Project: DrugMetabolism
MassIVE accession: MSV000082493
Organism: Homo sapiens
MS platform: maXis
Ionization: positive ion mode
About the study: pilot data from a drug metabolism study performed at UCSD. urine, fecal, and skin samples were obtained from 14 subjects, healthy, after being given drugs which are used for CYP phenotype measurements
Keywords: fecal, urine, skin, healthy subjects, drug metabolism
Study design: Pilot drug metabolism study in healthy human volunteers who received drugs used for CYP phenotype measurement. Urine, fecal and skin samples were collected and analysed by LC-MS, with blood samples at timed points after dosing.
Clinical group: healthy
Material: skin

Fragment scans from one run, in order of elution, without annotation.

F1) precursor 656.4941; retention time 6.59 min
> 81.025 462,
> 115.107 827,
> 117.088 296,
> 173.151 999,
> 174.155 173,
> 175.131 139,
> 185.132 396,
> 214.153 509,
> 231.194 402,
> 233.176 199,
> 243.178 461,
> 272.198 191,
> 272.700 120,
> 289.239 126,
> 301.216 120,
> 337.101 116,
> 371.239 138,
> 429.284 269

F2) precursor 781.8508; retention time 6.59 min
> 89.055 57,
> 99.077 88,
> 117.086 153,
> 119.049 42,
> 133.081 112,
> 147.041 98,
> 163.073 53,
> 175.131 135,
> 177.108 43,
> 207.102 91,
> 251.141 54,
> 299.053 58,
> 778.398 43,
> 778.559 44,
> 779.379 77,
> 779.589 75,
> 779.871 124,
> 781.850 999

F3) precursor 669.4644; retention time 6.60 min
> 81.027 8,
> 115.107 21,
> 117.087 14,
> 173.155 12,
> 175.131 8,
> 185.133 13,
> 214.157 19,
> 231.195 8,
> 243.174 14,
> 272.197 38,
> 325.201 10,
> 365.133 9,
> 658.471 11,
> 666.437 26,
> 666.992 79,
> 667.448 15,
> 667.492 42,
> 669.466 999

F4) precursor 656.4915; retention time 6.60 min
> 81.025 380,
> 101.093 112,
> 115.107 807,
> 116.111 131,
> 117.085 348,
> 173.150 999,
> 174.159 113,
> 175.133 159,
> 185.131 638,
> 214.154 725,
> 231.196 334,
> 233.174 250,
> 243.175 571,
> 272.196 265,
> 289.235 147,
> 301.715 98,
> 371.245 98,
> 429.280 109

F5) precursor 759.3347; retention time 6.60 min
> 89.053 45,
> 119.049 39,
> 133.086 47,
> 134.088 41,
> 147.045 42,
> 163.076 41,
> 177.110 84,
> 225.042 33,
> 306.207 62,
> 337.111 46,
> 411.359 38,
> 445.232 35,
> 525.349 42,
> 756.512 51,
> 756.852 77,
> 757.374 81,
> 757.569 62,
> 759.338 999

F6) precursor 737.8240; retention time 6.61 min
> 89.055 64,
> 115.071 47,
> 133.087 52,
> 147.043 150,
> 163.074 50,
> 175.131 76,
> 195.145 51,
> 207.100 95,
> 231.157 47,
> 233.171 67,
> 251.124 65,
> 264.186 48,
> 567.320 56,
> 679.450 52,
> 734.856 65,
> 735.351 74,
> 735.840 53,
> 737.823 999

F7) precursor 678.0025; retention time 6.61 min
> 115.107 83,
> 117.087 136,
> 173.154 69,
> 175.132 139,
> 231.193 31,
> 233.172 37,
> 291.218 33,
> 337.105 342,
> 338.106 82,
> 365.136 999,
> 365.188 33,
> 366.136 200,
> 676.452 48

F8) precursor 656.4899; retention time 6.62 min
> 81.026 361,
> 115.108 713,
> 117.087 274,
> 173.152 999,
> 174.156 173,
> 175.132 345,
> 185.133 495,
> 214.154 876,
> 231.192 176,
> 233.174 190,
> 243.176 360,
> 272.196 243,
> 301.220 100,
> 337.102 118,
> 338.108 243,
> 427.300 102,
> 429.279 101,
> 485.348 115

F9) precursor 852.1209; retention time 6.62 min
> 99.074 364,
> 101.091 291,
> 108.082 391,
> 115.071 623,
> 117.087 914,
> 137.104 530,
> 159.137 276,
> 166.126 205,
> 175.131 999,
> 195.147 237,
> 204.152 559,
> 233.172 828,
> 262.197 508,
> 291.216 813,
> 320.236 210,
> 483.345 217,
> 847.896 254,
> 848.893 259

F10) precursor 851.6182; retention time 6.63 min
> 87.038 125,
> 99.076 397,
> 101.091 224,
> 108.080 332,
> 115.070 396,
> 117.088 695,
> 137.104 497,
> 157.119 334,
> 166.125 283,
> 175.131 999,
> 204.151 327,
> 233.172 944,
> 262.197 539,
> 291.217 524,
> 291.720 226,
> 320.236 180,
> 349.258 164,
> 848.397 148

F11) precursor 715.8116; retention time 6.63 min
> 89.055 75,
> 115.069 58,
> 119.046 57,
> 133.084 113,
> 157.118 53,
> 163.082 58,
> 177.109 49,
> 207.106 102,
> 215.149 60,
> 231.191 46,
> 233.173 116,
> 251.129 115,
> 255.163 52,
> 290.170 57,
> 467.325 53,
> 712.546 60,
> 713.351 70,
> 715.812 999

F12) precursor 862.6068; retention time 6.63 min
> 115.072 512,
> 117.087 999,
> 157.118 412,
> 175.131 741,
> 185.114 338,
> 186.123 498,
> 214.136 470,
> 215.145 374,
> 233.173 673,
> 243.158 484,
> 273.187 979,
> 389.253 534,
> 563.376 365,
> 735.480 329,
> 737.501 354,
> 858.579 357,
> 859.081 412,
> 859.576 338

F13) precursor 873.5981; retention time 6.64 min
> 87.038 25,
> 157.111 45,
> 175.131 33,
> 185.113 34,
> 215.145 29,
> 227.194 36,
> 233.172 44,
> 291.216 27,
> 331.211 45,
> 389.250 28,
> 505.350 43,
> 870.626 87,
> 870.681 28,
> 871.129 145,
> 871.569 36,
> 871.617 116,
> 872.084 34,
> 873.602 999

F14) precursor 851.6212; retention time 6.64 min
> 99.075 290,
> 101.093 273,
> 108.082 220,
> 115.071 274,
> 117.087 732,
> 137.105 210,
> 157.119 207,
> 159.134 205,
> 166.125 385,
> 175.130 778,
> 176.133 164,
> 195.149 183,
> 204.154 316,
> 233.174 999,
> 262.195 500,
> 291.219 319,
> 320.234 175,
> 349.257 151

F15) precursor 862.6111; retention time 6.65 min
> 99.075 368,
> 115.070 309,
> 117.085 472,
> 175.131 589,
> 185.115 403,
> 186.120 456,
> 215.144 662,
> 233.174 399,
> 244.169 617,
> 273.186 999,
> 302.208 517,
> 331.229 479,
> 360.254 299,
> 447.286 296,
> 621.416 354,
> 795.543 325,
> 858.582 340,
> 859.073 441

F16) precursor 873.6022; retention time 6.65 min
> 99.076 31,
> 101.091 30,
> 117.088 33,
> 175.134 31,
> 244.166 29,
> 445.295 21,
> 447.298 21,
> 476.339 20,
> 563.369 22,
> 564.383 20,
> 621.419 39,
> 679.469 33,
> 795.547 22,
> 870.399 21,
> 871.124 46,
> 871.629 91,
> 871.692 20,
> 873.602 999

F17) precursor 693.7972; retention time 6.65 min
> 99.072 131,
> 108.082 230,
> 117.087 326,
> 133.084 183,
> 137.104 131,
> 157.119 305,
> 175.129 298,
> 186.127 188,
> 196.138 152,
> 207.106 143,
> 215.148 115,
> 251.129 124,
> 273.191 141,
> 291.223 143,
> 425.255 122,
> 505.342 199,
> 691.326 124,
> 693.799 999

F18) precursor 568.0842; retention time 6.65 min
> 87.037 312,
> 99.076 242,
> 108.082 902,
> 117.087 669,
> 118.088 245,
> 137.102 622,
> 157.122 222,
> 159.130 152,
> 166.125 555,
> 175.137 315,
> 204.155 164,
> 233.176 266,
> 282.277 202,
> 310.313 254,
> 367.264 164,
> 485.381 999,
> 486.381 342,
> 566.559 143

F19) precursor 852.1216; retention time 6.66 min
> 87.038 154,
> 101.091 286,
> 108.081 277,
> 115.070 414,
> 117.087 600,
> 137.105 433,
> 157.120 245,
> 159.136 186,
> 166.125 282,
> 175.130 872,
> 195.148 153,
> 204.151 512,
> 233.173 999,
> 262.195 383,
> 291.215 577,
> 320.238 159,
> 349.256 253,
> 407.300 192

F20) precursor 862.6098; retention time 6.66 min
> 101.093 640,
> 117.087 822,
> 157.119 566,
> 175.130 862,
> 186.122 480,
> 215.145 543,
> 244.165 785,
> 273.189 806,
> 302.209 810,
> 447.294 623,
> 505.337 637,
> 563.376 898,
> 679.460 635,
> 737.506 675,
> 795.544 694,
> 858.577 881,
> 859.077 999,
> 859.587 501

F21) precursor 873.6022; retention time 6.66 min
> 115.074 21,
> 117.086 30,
> 186.119 15,
> 215.140 19,
> 233.175 17,
> 244.164 26,
> 273.195 15,
> 313.202 17,
> 429.284 28,
> 563.372 29,
> 621.414 21,
> 870.125 16,
> 870.624 29,
> 871.124 95,
> 871.566 21,
> 871.629 92,
> 871.697 25,
> 873.600 999

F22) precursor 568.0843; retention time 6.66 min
> 79.054 133,
> 99.075 309,
> 108.081 901,
> 115.070 211,
> 117.087 995,
> 137.102 761,
> 157.122 307,
> 166.126 162,
> 175.130 891,
> 195.146 139,
> 233.173 469,
> 234.179 125,
> 251.189 160,
> 309.230 139,
> 485.384 999,
> 486.380 233,
> 565.486 125,
> 565.546 139

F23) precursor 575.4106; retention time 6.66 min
> 108.080 999,
> 115.072 526,
> 117.088 756,
> 137.102 606,
> 166.128 353,
> 175.131 833,
> 176.787 236,
> 186.122 270,
> 195.143 356,
> 195.801 280,
> 196.136 273,
> 215.154 286,
> 233.173 310,
> 273.186 366,
> 291.219 213,
> 429.284 243,
> 447.296 226,
> 575.410 480

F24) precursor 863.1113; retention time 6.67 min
> 101.092 382,
> 115.072 461,
> 117.087 668,
> 157.118 355,
> 175.132 549,
> 186.121 677,
> 215.144 713,
> 233.174 350,
> 244.165 999,
> 273.186 832,
> 302.207 558,
> 389.259 436,
> 447.292 363,
> 563.380 378,
> 621.419 360,
> 679.461 406,
> 737.504 357,
> 859.085 364

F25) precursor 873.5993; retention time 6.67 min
> 87.038 16,
> 117.086 29,
> 157.116 13,
> 175.128 18,
> 186.121 29,
> 233.176 14,
> 244.156 14,
> 273.184 16,
> 505.339 29,
> 563.370 23,
> 621.422 30,
> 679.465 23,
> 738.507 14,
> 870.117 18,
> 870.615 20,
> 871.120 77,
> 871.622 95,
> 873.601 999

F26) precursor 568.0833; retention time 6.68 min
> 87.037 168,
> 99.075 89,
> 108.081 469,
> 115.071 213,
> 117.086 999,
> 137.103 556,
> 158.120 93,
> 166.124 291,
> 175.131 541,
> 204.153 97,
> 233.174 351,
> 291.215 187,
> 320.240 64,
> 349.263 68,
> 367.273 59,
> 425.318 71,
> 485.381 969,
> 486.388 290

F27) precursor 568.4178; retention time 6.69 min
> 87.038 251,
> 99.073 139,
> 108.081 688,
> 115.069 251,
> 117.086 999,
> 137.103 456,
> 157.121 94,
> 166.124 211,
> 175.130 778,
> 176.133 91,
> 195.146 68,
> 233.175 362,
> 251.184 74,
> 291.217 92,
> 349.254 96,
> 483.352 110,
> 485.381 522,
> 486.387 224

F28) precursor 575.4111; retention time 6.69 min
> 99.076 294,
> 108.081 999,
> 115.072 226,
> 117.086 854,
> 137.101 543,
> 166.126 458,
> 175.130 611,
> 177.117 211,
> 195.147 292,
> 195.803 292,
> 224.170 217,
> 233.169 213,
> 291.216 290,
> 337.100 281,
> 447.297 253,
> 505.326 247,
> 563.376 258,
> 575.417 283

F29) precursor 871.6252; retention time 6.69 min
> 175.127 220,
> 186.118 275,
> 215.145 204,
> 233.176 185,
> 273.182 137,
> 302.202 150,
> 360.752 145,
> 389.256 186,
> 445.280 131,
> 447.292 169,
> 563.374 143,
> 621.419 393,
> 679.445 141,
> 737.500 279,
> 795.552 154,
> 853.580 140,
> 870.122 169,
> 871.627 999

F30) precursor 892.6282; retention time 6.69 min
> 99.076 291,
> 115.073 235,
> 117.085 467,
> 157.120 351,
> 175.130 521,
> 215.145 280,
> 233.172 295,
> 244.164 636,
> 273.188 912,
> 302.204 262,
> 389.259 262,
> 445.276 243,
> 447.297 272,
> 505.347 272,
> 737.498 305,
> 862.612 245,
> 889.654 999,
> 890.666 366

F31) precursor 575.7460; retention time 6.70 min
> 81.024 281,
> 99.074 511,
> 108.081 999,
> 117.086 927,
> 137.102 554,
> 157.118 269,
> 166.125 439,
> 175.129 560,
> 186.123 269,
> 195.148 267,
> 195.804 206,
> 196.136 211,
> 206.140 405,
> 215.146 569,
> 233.172 490,
> 389.249 260,
> 447.295 417,
> 505.336 378

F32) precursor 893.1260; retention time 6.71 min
> 157.102 407,
> 186.120 882,
> 244.163 736,
> 273.185 556,
> 302.206 361,
> 331.226 734,
> 360.249 336,
> 389.256 470,
> 447.292 407,
> 505.330 322,
> 563.379 314,
> 621.417 307,
> 679.457 500,
> 737.509 402,
> 795.543 331,
> 853.587 295,
> 889.656 999,
> 890.674 614

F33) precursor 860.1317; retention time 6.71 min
> 117.086 852,
> 157.099 352,
> 175.130 649,
> 186.121 699,
> 215.144 710,
> 233.173 429,
> 244.165 812,
> 273.186 999,
> 302.207 854,
> 331.226 487,
> 389.251 376,
> 447.298 461,
> 505.334 420,
> 563.377 572,
> 621.420 500,
> 679.461 483,
> 737.504 391,
> 858.577 478

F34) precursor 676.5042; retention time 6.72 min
> 101.091 60,
> 115.106 308,
> 116.108 56,
> 117.086 427,
> 118.091 60,
> 173.152 288,
> 174.140 31,
> 175.132 164,
> 176.135 38,
> 231.206 54,
> 233.174 175,
> 234.176 32,
> 291.216 79,
> 337.105 411,
> 338.109 45,
> 365.136 999,
> 366.137 133

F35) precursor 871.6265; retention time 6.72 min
> 117.085 210,
> 157.119 248,
> 175.132 259,
> 186.118 223,
> 215.139 154,
> 302.205 176,
> 389.246 188,
> 447.291 227,
> 505.338 318,
> 563.374 169,
> 621.415 305,
> 679.452 412,
> 737.494 174,
> 795.543 155,
> 853.581 219,
> 862.614 155,
> 869.661 139,
> 871.626 999

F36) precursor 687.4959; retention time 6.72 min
> 87.039 182,
> 99.074 350,
> 108.081 544,
> 115.071 252,
> 115.107 371,
> 117.086 999,
> 137.103 411,
> 157.118 306,
> 159.134 200,
> 166.126 357,
> 173.153 536,
> 175.131 871,
> 214.155 563,
> 215.151 205,
> 231.194 180,
> 233.172 697,
> 243.174 315,
> 291.217 278

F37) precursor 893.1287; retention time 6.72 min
> 99.075 356,
> 115.072 303,
> 117.086 414,
> 175.130 438,
> 186.121 999,
> 215.145 569,
> 244.167 489,
> 273.185 666,
> 302.208 406,
> 331.234 338,
> 389.258 354,
> 447.285 285,
> 505.338 285,
> 563.376 313,
> 679.460 360,
> 795.549 324,
> 889.658 662,
> 890.651 480

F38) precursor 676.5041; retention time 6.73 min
> 99.074 75,
> 101.092 104,
> 115.070 69,
> 115.108 509,
> 117.087 659,
> 118.089 62,
> 173.151 399,
> 175.131 503,
> 176.133 58,
> 231.194 80,
> 232.178 59,
> 233.172 296,
> 234.177 71,
> 291.214 64,
> 337.103 331,
> 349.256 56,
> 365.136 999,
> 366.138 161

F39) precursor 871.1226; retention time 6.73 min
> 81.025 82,
> 87.038 138,
> 117.086 200,
> 175.132 255,
> 186.119 171,
> 244.169 211,
> 273.190 91,
> 302.205 140,
> 389.250 140,
> 447.297 130,
> 505.335 173,
> 563.378 134,
> 621.421 118,
> 679.455 156,
> 737.501 145,
> 795.534 115,
> 868.637 105,
> 871.123 999

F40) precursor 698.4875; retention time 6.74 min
> 109.093 23,
> 117.088 28,
> 173.147 26,
> 186.126 28,
> 243.177 30,
> 301.216 26,
> 330.247 28,
> 351.227 36,
> 365.132 25,
> 389.259 24,
> 409.264 31,
> 438.292 57,
> 496.325 24,
> 687.495 29,
> 695.532 34,
> 696.011 57,
> 696.521 70,
> 698.487 999

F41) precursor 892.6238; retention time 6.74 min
> 101.090 717,
> 115.071 360,
> 117.086 610,
> 157.119 418,
> 175.131 722,
> 186.123 999,
> 206.137 311,
> 215.144 484,
> 244.166 550,
> 273.185 490,
> 389.262 363,
> 447.295 705,
> 621.416 391,
> 679.461 369,
> 680.467 377,
> 737.508 463,
> 889.659 806,
> 890.672 593

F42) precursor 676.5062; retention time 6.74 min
> 101.092 99,
> 115.072 82,
> 115.107 557,
> 117.087 943,
> 159.134 96,
> 173.150 668,
> 174.151 123,
> 175.131 833,
> 231.196 88,
> 233.174 356,
> 234.176 98,
> 291.214 179,
> 337.102 330,
> 338.110 57,
> 349.256 85,
> 365.136 999,
> 366.137 90,
> 407.298 74

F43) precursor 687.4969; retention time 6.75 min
> 81.024 249,
> 87.040 217,
> 99.074 216,
> 101.091 253,
> 108.082 396,
> 115.069 258,
> 115.108 801,
> 117.087 973,
> 137.104 379,
> 157.120 225,
> 166.125 234,
> 173.151 999,
> 175.130 975,
> 185.134 692,
> 214.153 501,
> 231.196 503,
> 233.175 448,
> 243.176 445

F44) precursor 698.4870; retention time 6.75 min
> 101.090 18,
> 108.080 16,
> 117.087 35,
> 173.152 26,
> 175.127 17,
> 243.173 33,
> 244.169 21,
> 301.221 17,
> 325.215 24,
> 371.246 21,
> 389.252 30,
> 487.325 18,
> 617.456 23,
> 679.457 26,
> 695.573 22,
> 696.008 52,
> 696.503 40,
> 698.487 999

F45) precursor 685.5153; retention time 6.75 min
> 81.025 279,
> 87.038 152,
> 99.076 124,
> 108.081 271,
> 115.070 153,
> 115.107 413,
> 117.086 999,
> 137.104 164,
> 173.152 710,
> 175.131 424,
> 185.133 512,
> 214.155 671,
> 231.196 290,
> 233.174 305,
> 243.177 234,
> 272.200 132,
> 291.214 100,
> 683.507 109

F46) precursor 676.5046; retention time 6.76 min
> 101.090 70,
> 115.071 105,
> 115.107 999,
> 117.087 959,
> 118.090 68,
> 157.116 76,
> 173.119 65,
> 173.151 772,
> 174.139 84,
> 175.129 839,
> 231.194 80,
> 233.173 470,
> 291.225 94,
> 337.104 334,
> 349.257 94,
> 365.135 794,
> 366.138 74,
> 407.294 74

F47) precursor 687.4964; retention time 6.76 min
> 81.027 237,
> 99.076 226,
> 101.092 294,
> 108.081 345,
> 115.107 744,
> 117.086 994,
> 137.102 283,
> 166.124 181,
> 173.151 997,
> 174.152 165,
> 175.131 544,
> 185.129 457,
> 214.154 999,
> 231.192 225,
> 233.174 522,
> 243.174 554,
> 272.194 192,
> 291.218 180

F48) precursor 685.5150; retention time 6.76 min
> 81.025 208,
> 101.091 196,
> 115.073 167,
> 115.106 420,
> 117.087 610,
> 137.105 144,
> 157.122 156,
> 166.126 235,
> 173.151 999,
> 175.130 470,
> 185.132 378,
> 214.155 937,
> 233.174 305,
> 243.175 314,
> 272.195 275,
> 291.215 255,
> 301.219 160,
> 371.233 158

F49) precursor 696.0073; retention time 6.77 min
> 101.092 559,
> 115.106 723,
> 117.090 439,
> 173.154 744,
> 175.128 673,
> 214.148 503,
> 231.191 779,
> 233.171 418,
> 244.162 439,
> 369.260 432,
> 447.292 482,
> 466.308 439,
> 467.319 475,
> 505.340 404,
> 617.460 609,
> 679.470 482,
> 687.490 517,
> 696.012 999

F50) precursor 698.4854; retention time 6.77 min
> 81.025 20,
> 115.110 17,
> 173.152 23,
> 214.154 44,
> 243.175 24,
> 244.165 16,
> 272.191 20,
> 305.880 14,
> 330.240 15,
> 409.268 19,
> 438.294 17,
> 467.316 17,
> 617.454 45,
> 618.457 17,
> 695.538 15,
> 696.007 79,
> 696.510 68,
> 698.487 999

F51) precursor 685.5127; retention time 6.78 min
> 81.025 348,
> 101.092 170,
> 108.080 364,
> 115.108 824,
> 117.086 687,
> 157.120 145,
> 173.151 999,
> 175.129 694,
> 185.131 430,
> 195.148 154,
> 214.153 784,
> 231.195 196,
> 233.174 286,
> 243.176 364,
> 272.196 376,
> 291.215 202,
> 301.223 150,
> 485.342 125

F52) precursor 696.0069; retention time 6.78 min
> 81.026 208,
> 115.107 468,
> 117.087 260,
> 133.084 240,
> 157.100 228,
> 173.152 236,
> 175.131 512,
> 214.145 316,
> 267.184 300,
> 409.265 404,
> 467.310 280,
> 526.351 216,
> 617.462 999,
> 618.463 312,
> 688.004 252,
> 693.532 336,
> 693.595 208,
> 695.997 811

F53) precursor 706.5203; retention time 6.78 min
> 108.080 66,
> 115.070 61,
> 115.107 180,
> 117.083 155,
> 137.099 139,
> 173.152 155,
> 174.158 62,
> 175.129 211,
> 233.174 171,
> 234.173 67,
> 283.261 154,
> 284.265 94,
> 325.218 65,
> 349.258 69,
> 365.137 999,
> 366.136 151,
> 407.300 103,
> 438.288 76

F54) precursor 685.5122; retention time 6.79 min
> 81.025 344,
> 99.075 191,
> 101.092 162,
> 115.070 170,
> 115.106 679,
> 117.087 999,
> 137.104 236,
> 166.125 195,
> 173.150 879,
> 175.132 755,
> 185.132 815,
> 214.153 887,
> 231.194 483,
> 233.175 296,
> 243.175 721,
> 262.197 175,
> 272.197 468,
> 429.284 196

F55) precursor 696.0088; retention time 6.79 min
> 115.108 447,
> 117.088 290,
> 173.154 290,
> 175.125 290,
> 185.133 404,
> 215.142 419,
> 231.196 447,
> 233.165 371,
> 243.165 257,
> 305.858 390,
> 438.289 357,
> 447.298 281,
> 467.303 290,
> 496.336 357,
> 617.467 956,
> 618.465 447,
> 679.456 252,
> 696.011 999

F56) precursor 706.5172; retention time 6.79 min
> 101.090 65,
> 108.079 75,
> 115.068 86,
> 115.109 232,
> 117.086 192,
> 166.125 160,
> 173.152 186,
> 174.144 68,
> 175.128 259,
> 227.197 104,
> 231.196 90,
> 233.172 176,
> 234.173 85,
> 283.262 251,
> 365.137 999,
> 366.139 146,
> 703.505 74,
> 704.469 149

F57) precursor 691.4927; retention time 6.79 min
> 101.089 288,
> 108.081 531,
> 115.106 789,
> 117.087 694,
> 166.126 250,
> 173.151 999,
> 174.152 239,
> 175.130 629,
> 185.131 586,
> 195.146 254,
> 214.153 813,
> 215.145 415,
> 227.202 294,
> 231.191 406,
> 232.197 315,
> 233.170 406,
> 243.178 313,
> 272.195 250

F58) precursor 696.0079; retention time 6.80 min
> 101.091 137,
> 108.081 164,
> 115.109 296,
> 117.087 250,
> 173.153 306,
> 233.175 181,
> 272.199 127,
> 291.216 227,
> 325.222 135,
> 409.264 123,
> 429.281 117,
> 438.287 135,
> 617.455 999,
> 618.465 296,
> 693.545 121,
> 693.571 133,
> 694.488 140,
> 696.010 779

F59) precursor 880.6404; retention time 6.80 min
> 101.089 235,
> 108.080 420,
> 115.070 386,
> 117.086 839,
> 137.106 290,
> 157.121 420,
> 159.136 217,
> 166.120 193,
> 175.132 640,
> 204.156 383,
> 224.166 196,
> 233.174 999,
> 234.169 187,
> 262.197 377,
> 291.220 495,
> 349.263 278,
> 367.269 214,
> 878.623 287

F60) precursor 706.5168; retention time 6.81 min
> 99.075 114,
> 115.073 97,
> 115.107 247,
> 117.086 484,
> 137.104 145,
> 173.152 130,
> 175.132 301,
> 227.214 73,
> 233.173 130,
> 234.174 73,
> 252.206 64,
> 283.260 124,
> 365.136 999,
> 366.139 181,
> 407.300 64,
> 563.378 66,
> 703.487 93,
> 704.470 85

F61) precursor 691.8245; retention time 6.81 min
> 117.087 677,
> 137.104 413,
> 157.120 261,
> 166.126 319,
> 173.151 999,
> 175.129 413,
> 185.135 586,
> 186.120 231,
> 214.154 434,
> 215.148 443,
> 227.203 610,
> 231.193 234,
> 233.176 683,
> 273.192 246,
> 302.219 243,
> 447.293 304,
> 551.445 261,
> 689.528 258

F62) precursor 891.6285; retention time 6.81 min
> 101.091 307,
> 157.116 327,
> 175.133 460,
> 186.121 689,
> 233.177 510,
> 244.162 547,
> 273.185 472,
> 301.200 301,
> 355.070 999,
> 371.098 594,
> 372.107 301,
> 418.294 301,
> 505.335 460,
> 561.359 365,
> 563.368 313,
> 887.606 313,
> 888.098 350,
> 889.652 350

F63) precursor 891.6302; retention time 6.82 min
> 99.075 459,
> 101.091 452,
> 115.070 622,
> 117.087 713,
> 175.131 829,
> 186.122 487,
> 233.175 626,
> 243.155 438,
> 244.165 587,
> 273.186 999,
> 302.206 622,
> 331.226 408,
> 355.070 815,
> 371.101 701,
> 447.294 426,
> 505.341 500,
> 621.420 463,
> 888.104 705

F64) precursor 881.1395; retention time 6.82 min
> 99.075 377,
> 101.090 484,
> 115.071 576,
> 117.087 999,
> 137.100 460,
> 157.118 170,
> 159.136 163,
> 166.126 663,
> 175.131 843,
> 195.148 262,
> 204.152 238,
> 233.173 819,
> 262.195 309,
> 291.219 890,
> 291.722 158,
> 349.256 275,
> 425.314 245,
> 483.357 173

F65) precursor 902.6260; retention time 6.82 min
> 101.092 36,
> 117.084 42,
> 157.118 41,
> 175.127 31,
> 233.177 93,
> 273.195 32,
> 313.206 28,
> 447.293 38,
> 505.334 28,
> 563.387 31,
> 899.136 32,
> 899.597 72,
> 899.657 54,
> 900.144 42,
> 900.419 40,
> 900.564 42,
> 900.655 115,
> 902.618 999

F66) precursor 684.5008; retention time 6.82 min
> 101.091 334,
> 108.080 187,
> 115.068 196,
> 115.106 334,
> 117.086 999,
> 137.103 272,
> 173.150 814,
> 175.131 714,
> 185.132 398,
> 214.153 527,
> 231.192 198,
> 233.174 542,
> 243.175 410,
> 291.214 268,
> 338.109 187,
> 349.259 247,
> 371.244 202,
> 681.561 506

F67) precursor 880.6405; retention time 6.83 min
> 99.075 333,
> 101.091 246,
> 108.081 303,
> 115.070 268,
> 117.087 756,
> 137.103 312,
> 157.119 303,
> 159.136 246,
> 166.126 226,
> 175.131 999,
> 195.146 279,
> 204.152 388,
> 233.173 827,
> 234.177 190,
> 262.193 301,
> 291.218 489,
> 320.237 241,
> 349.261 266

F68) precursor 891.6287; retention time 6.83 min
> 115.072 493,
> 117.087 617,
> 186.121 727,
> 215.146 623,
> 233.175 888,
> 244.164 898,
> 273.188 876,
> 302.207 999,
> 355.066 629,
> 387.238 500,
> 389.259 667,
> 505.339 711,
> 621.415 598,
> 679.461 629,
> 737.499 519,
> 887.598 588,
> 888.098 645,
> 888.607 651

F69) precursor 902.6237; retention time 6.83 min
> 117.087 41,
> 135.099 20,
> 157.120 31,
> 186.119 22,
> 233.181 27,
> 264.182 32,
> 389.247 20,
> 447.285 41,
> 679.442 23,
> 737.486 30,
> 795.536 33,
> 899.137 32,
> 899.638 52,
> 899.700 22,
> 900.143 50,
> 900.265 24,
> 900.650 111,
> 902.620 999

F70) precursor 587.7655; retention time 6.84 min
> 99.072 152,
> 101.092 245,
> 108.082 578,
> 115.070 468,
> 117.087 999,
> 137.102 671,
> 157.118 241,
> 166.124 257,
> 175.131 748,
> 176.132 126,
> 195.146 152,
> 233.175 381,
> 291.210 146,
> 309.224 105,
> 367.270 207,
> 507.426 128,
> 558.015 373,
> 586.050 367

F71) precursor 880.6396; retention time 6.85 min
> 87.037 160,
> 99.075 221,
> 108.081 190,
> 115.071 348,
> 117.087 466,
> 137.104 324,
> 157.120 218,
> 159.135 219,
> 166.125 244,
> 173.114 124,
> 175.131 819,
> 195.145 190,
> 204.152 346,
> 224.167 182,
> 233.174 999,
> 262.197 292,
> 291.216 432,
> 349.257 196

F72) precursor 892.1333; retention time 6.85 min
> 101.089 477,
> 115.070 741,
> 117.086 922,
> 157.119 559,
> 175.129 780,
> 186.122 999,
> 215.142 630,
> 233.173 698,
> 244.166 892,
> 273.186 931,
> 302.205 553,
> 447.292 679,
> 505.336 563,
> 563.377 528,
> 621.420 675,
> 679.462 756,
> 737.507 679,
> 888.597 692

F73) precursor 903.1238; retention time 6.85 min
> 115.069 18,
> 157.100 17,
> 244.164 24,
> 302.206 18,
> 505.332 31,
> 563.380 20,
> 564.376 20,
> 680.466 19,
> 737.524 23,
> 795.545 20,
> 899.597 24,
> 899.642 26,
> 900.147 133,
> 900.645 101,
> 901.143 54,
> 901.310 18,
> 901.618 259,
> 903.123 999

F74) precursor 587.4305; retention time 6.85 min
> 79.063 75,
> 87.039 139,
> 99.076 142,
> 101.090 106,
> 108.081 476,
> 115.072 221,
> 117.087 999,
> 118.092 106,
> 137.103 187,
> 157.118 188,
> 166.123 172,
> 175.131 508,
> 233.173 405,
> 291.214 124,
> 309.222 94,
> 349.277 78,
> 507.431 76,
> 558.017 118
